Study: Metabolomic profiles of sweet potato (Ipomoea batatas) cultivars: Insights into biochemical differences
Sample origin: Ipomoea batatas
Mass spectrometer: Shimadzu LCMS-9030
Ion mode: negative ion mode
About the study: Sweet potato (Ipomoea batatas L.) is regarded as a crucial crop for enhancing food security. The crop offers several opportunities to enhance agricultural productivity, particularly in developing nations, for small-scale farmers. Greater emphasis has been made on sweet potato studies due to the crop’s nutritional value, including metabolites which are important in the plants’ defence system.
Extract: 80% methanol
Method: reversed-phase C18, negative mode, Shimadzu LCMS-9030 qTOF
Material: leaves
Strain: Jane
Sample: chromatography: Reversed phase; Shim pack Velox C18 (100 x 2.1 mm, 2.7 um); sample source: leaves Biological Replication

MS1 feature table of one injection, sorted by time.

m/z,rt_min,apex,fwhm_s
726.8122,0.55,1.8e3,1
476.8597,0.55,1.6e3,1
278.9156,0.55,1.6e3,1
401.0657,0.55,1.6e3,2
538.8886,0.55,1.6e3,1
130.9832,0.55,1.3e3,4
622.8504,0.55,1.2e3,1
610.8283,0.55,1.2e3,1
560.8204,0.55,1.2e3,1
424.9081,0.55,4.3e3,1
638.8245,0.55,2.8e3,1
722.7869,0.55,1.6e3,1
612.8258,0.55,1.3e3,1
562.8152,0.55,1.2e3,2
362.8796,0.55,1.2e3,2
706.8135,0.55,1.1e3,1
524.8440,0.55,3.9e3,1
608.8052,0.55,2.7e3,1
508.8702,0.55,2.5e3,1
248.8972,0.55,1.6e3,1
592.8330,0.55,1.6e3,2
289.9490,0.55,1.4e3,2
446.8398,0.55,1.3e3,2
676.7965,0.55,1.3e3,1
614.7619,0.55,1.2e3,1
530.8004,0.55,1.0e3,1
394.8892,0.56,3.4e3,1
310.9277,0.56,2.8e3,1
382.1355,0.56,1.7e3,2
287.0847,0.56,1.4e3,1
692.7670,0.56,1.4e3,1
227.9676,0.56,1.4e3,1
371.0462,0.56,1.4e3,2
598.7828,0.56,1.3e3,1
430.8553,0.56,1.3e3,2
600.7785,0.56,1.3e3,1
478.8505,0.56,1.2e3,1
332.8592,0.56,1.1e3,2
432.8511,0.56,1.0e3,1
400.8351,0.56,1.9e3,1
